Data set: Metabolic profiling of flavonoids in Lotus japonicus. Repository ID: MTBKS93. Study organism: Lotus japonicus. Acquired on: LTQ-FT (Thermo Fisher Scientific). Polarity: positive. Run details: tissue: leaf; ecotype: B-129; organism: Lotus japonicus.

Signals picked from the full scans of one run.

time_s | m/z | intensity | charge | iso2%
1364 | 941.8999 | 3.5e4 | - | -
1364 | 568.2214 | 2.5e4 | - | -
1364 | 553.7106 | 2.4e4 | - | -
1364 | 679.7778 | 2.2e4 | - | -
1364 | 524.2403 | 8.2e4 | 1 | -
1364 | 272.6185 | 4.6e4 | - | -
1364 | 334.1879 | 2.4e4 | - | -
1364 | 336.6464 | 2.1e4 | - | -
1365 | 1064.9808 | 5.0e4 | - | -
1365 | 818.3366 | 3.0e4 | - | -
1365 | 675.7981 | 2.9e4 | - | -
1365 | 281.1607 | 2.7e4 | - | -
1365 | 308.1914 | 2.4e4 | - | -
1366 | 545.2234 | 6.7e4 | - | -
1366 | 540.2687 | 3.4e4 | - | -
1366 | 942.4008 | 3.2e4 | - | -
1366 | 947.3993 | 3.1e4 | 2 | -
1366 | 1076.9641 | 2.4e4 | - | -
1366 | 684.2730 | 2.3e4 | - | -
1366 | 1078.4621 | 2.0e4 | - | -
1367 | 300.0859 | 8.9e4 | - | -
1367 | 250.2104 | 5.2e4 | - | -
1367 | 687.7740 | 4.7e4 | - | -
1367 | 803.3260 | 4.2e4 | 1 | -
1367 | 870.4101 | 2.8e4 | - | -
1367 | 270.1405 | 2.5e4 | - | -
1367 | 587.2246 | 2.5e4 | - | -
1367 | 756.7980 | 2.2e4 | - | -
1368 | 325.1388 | 9.3e4 | - | -
1368 | 945.8986 | 4.7e4 | - | -
1368 | 547.2419 | 3.3e4 | - | -
1368 | 941.9415 | 3.1e4 | 2 | -
1368 | 795.3630 | 2.8e4 | - | -
1368 | 673.7746 | 2.1e4 | - | -
1368 | 342.3873 | 2.0e4 | - | -
1369 | 816.8356 | 8.6e4 | 1 | 15
1369 | 941.3973 | 2.9e4 | - | -
1369 | 946.4319 | 2.1e4 | - | -
1369 | 1076.4643 | 2.1e4 | - | -
1369 | 549.7143 | 2.1e4 | - | -
1370 | 523.2691 | 9.7e4 | - | -
1370 | 336.3953 | 4.4e4 | - | -
1371 | 567.2182 | 9.8e4 | 1 | -
1371 | 828.3432 | 7.7e4 | 1 | -
1371 | 680.2710 | 6.2e4 | - | -
1371 | 810.8341 | 6.0e4 | - | -
1371 | 586.2390 | 2.0e4 | - | -
1372 | 665.3021 | 4.2e4 | - | -
1372 | 549.2159 | 2.7e4 | - | -
1372 | 576.1655 | 1.0e5 | 1 | -
1372 | 837.2904 | 5.4e4 | 1 | -
1372 | 284.2081 | 5.2e4 | - | -
1372 | 281.1032 | 3.9e4 | - | -
1372 | 613.2243 | 2.9e4 | - | -
1372 | 336.3956 | 2.5e4 | - | -
1372 | 543.7320 | 2.5e4 | - | -
1372 | 554.1987 | 2.4e4 | - | -
1372 | 271.1151 | 2.1e4 | - | -
1372 | 550.2011 | 2.1e4 | - | -
1372 | 542.7171 | 2.0e4 | 2 | -
1373 | 419.6511 | 8.4e4 | 2 | -
1373 | 252.2181 | 5.6e4 | - | -
1373 | 378.0310 | 2.3e4 | - | -
1373 | 478.9889 | 2.2e4 | - | -
1373 | 623.1786 | 2.0e4 | - | -
1374 | 424.6468 | 4.7e4 | 2 | -
1374 | 607.2061 | 4.0e4 | - | -
1374 | 425.6460 | 2.9e4 | - | -
1374 | 256.1765 | 2.1e4 | - | -
1374 | 609.2695 | 2.1e4 | - | -
1375 | 423.6482 | 7.2e4 | - | -
1375 | 313.5998 | 2.1e4 | - | -
1376 | 281.1032 | 7.1e4 | - | -
1377 | 411.0760 | 3.6e4 | - | -
1377 | 611.2907 | 2.5e4 | - | -
1377 | 301.6166 | 2.1e4 | - | -
1378 | 261.1319 | 5.6e4 | - | -
1378 | 814.9933 | 5.0e4 | - | -
1378 | 816.9900 | 4.7e4 | 1 | 55
1378 | 812.9964 | 2.2e4 | - | -
1380 | 1124.6902 | 8.8e4 | 1 | -
1380 | 252.2179 | 6.9e4 | - | -
1381 | 284.2079 | 6.6e4 | - | -
1381 | 295.2685 | 5.1e4 | - | -
1384 | 540.9493 | 2.2e4 | - | -
1385 | 304.1402 | 2.8e4 | 2 | -
1386 | 378.2073 | 2.3e4 | 1 | -
1386 | 295.2683 | 4.8e4 | - | -
1386 | 505.3636 | 4.1e4 | - | -
1391 | 252.2179 | 7.1e4 | - | -
1392 | 469.3558 | 9.2e4 | 1 | -
1393 | 261.1319 | 5.0e4 | - | -
1395 | 272.1924 | 4.9e4 | - | -
1398 | 284.2078 | 6.3e4 | - | -
1402 | 295.2684 | 6.5e4 | 1 | -
1402 | 272.1924 | 4.8e4 | - | -
1404 | 267.2370 | 2.9e4 | - | -
1405 | 416.1544 | 2.9e4 | - | -
1405 | 411.1990 | 2.8e4 | - | -
1407 | 860.3541 | 3.3e4 | 3 | -
1407 | 252.2179 | 8.5e4 | - | -
1407 | 261.1318 | 4.4e4 | - | -
1410 | 307.1697 | 3.2e4 | - | -
1410 | 612.7570 | 2.0e4 | 2 | -
1412 | 816.3394 | 3.8e4 | 3 | -
1413 | 409.2449 | 3.4e4 | - | -
1414 | 250.2104 | 3.8e4 | - | -
1420 | 376.0339 | 2.4e4 | - | -
1422 | 593.6306 | 4.4e4 | - | -
1422 | 284.2079 | 6.9e4 | - | -
1422 | 764.1984 | 3.7e4 | - | -
1423 | 261.1319 | 5.5e4 | - | -
1423 | 579.4965 | 3.7e4 | - | -
1423 | 753.4051 | 2.8e4 | - | -
1423 | 715.3724 | 2.1e4 | - | -
1424 | 252.2180 | 1.1e5 | 1 | -
1424 | 772.3274 | 7.7e4 | 3 | -
1424 | 579.7474 | 5.4e4 | 2 | -
1425 | 761.6138 | 8.1e4 | - | -
1425 | 355.9870 | 5.4e4 | - | -
1425 | 634.5113 | 3.5e4 | - | -
1425 | 762.0146 | 3.0e4 | - | -
1425 | 763.7963 | 2.8e4 | - | -
1425 | 1185.6203 | 2.5e4 | 3 | -
1425 | 356.0896 | 2.2e4 | - | -
1425 | 508.9829 | 2.2e4 | - | -
1426 | 889.2157 | 1.3e5 | 1 | -
1426 | 634.8458 | 6.7e4 | - | -
1426 | 296.7398 | 6.3e4 | - | -
1426 | 296.6562 | 5.8e4 | - | -
1426 | 250.2104 | 5.3e4 | - | -
1426 | 355.8867 | 5.2e4 | - | -
1426 | 296.8233 | 4.3e4 | - | -
1426 | 356.0875 | 4.1e4 | - | -
1426 | 627.8380 | 3.8e4 | - | -
1426 | 763.9978 | 3.2e4 | - | -
1426 | 627.6704 | 3.2e4 | 3 | -
1426 | 724.5572 | 2.9e4 | - | -
1426 | 635.1799 | 2.9e4 | - | -
1426 | 296.5728 | 2.9e4 | 3 | -
1426 | 376.0344 | 2.9e4 | - | -
1426 | 378.0314 | 2.5e4 | - | -
1426 | 724.7567 | 2.5e4 | - | -
1426 | 296.5743 | 2.2e4 | - | -
1426 | 724.3561 | 2.1e4 | - | -
1426 | 296.7371 | 2.0e4 | - | -
1427 | 761.8144 | 6.9e4 | - | -
1427 | 634.6788 | 6.4e4 | 3 | -
1427 | 296.6572 | 4.8e4 | - | -
1427 | 296.7413 | 3.9e4 | - | -
1427 | 636.8326 | 3.9e4 | 3 | -
1427 | 753.0044 | 3.9e4 | - | -
1427 | 508.8398 | 3.6e4 | - | -
1427 | 761.2128 | 3.6e4 | 1 | -
1427 | 296.8248 | 3.4e4 | - | -
1427 | 508.6967 | 3.3e4 | - | -
1427 | 579.9981 | 3.1e4 | - | -
1427 | 724.1560 | 2.2e4 | - | -
1427 | 759.0001 | 2.2e4 | - | -
1427 | 595.9777 | 2.0e4 | 3 | -
1428 | 711.9530 | 9.0e4 | - | -
1428 | 711.7526 | 8.6e4 | 1 | -
1428 | 761.4135 | 7.9e4 | - | -
1428 | 355.8874 | 4.8e4 | - | -
1428 | 632.6664 | 4.0e4 | 3 | -
1428 | 753.2046 | 3.3e4 | - | -
1428 | 636.6648 | 2.8e4 | 3 | -
1428 | 603.7975 | 2.7e4 | - | -
1428 | 811.9247 | 2.6e4 | - | -
1428 | 764.3988 | 2.5e4 | - | -
1428 | 632.4990 | 2.2e4 | - | -
1429 | 712.7749 | 1.2e5 | - | -
1429 | 295.2685 | 8.0e4 | - | -
1429 | 272.1925 | 6.5e4 | - | -
1429 | 355.9879 | 4.9e4 | - | -
1429 | 355.7871 | 2.6e4 | - | -
1429 | 599.4757 | 2.2e4 | - | -
1429 | 759.6009 | 2.1e4 | - | -
1430 | 284.2080 | 7.8e4 | - | -
1430 | 632.8338 | 4.9e4 | - | -
1430 | 596.1446 | 2.5e4 | - | -
1430 | 378.0309 | 2.4e4 | - | -
1430 | 594.4809 | 2.2e4 | - | -
1430 | 296.9077 | 2.0e4 | - | -
1431 | 759.1997 | 2.6e4 | - | -
1433 | 305.1583 | 6.1e4 | - | -
1433 | 296.6579 | 4.0e4 | - | -
1433 | 250.2104 | 5.1e4 | - | -
1433 | 546.7361 | 2.2e4 | - | -
1434 | 283.1762 | 6.4e4 | - | -
1434 | 728.3118 | 4.9e4 | 3 | -
1436 | 272.1924 | 5.5e4 | - | -
1437 | 773.2176 | 4.6e4 | 1 | -
1437 | 459.1518 | 2.9e4 | - | -
1438 | 378.2100 | 2.0e4 | 3 | -
1442 | 306.1615 | 5.9e4 | - | -
1442 | 305.1541 | 2.1e4 | - | -
1443 | 301.2062 | 6.1e4 | - | -
1446 | 321.1323 | 5.6e4 | - | -
1446 | 376.0341 | 2.1e4 | - | -
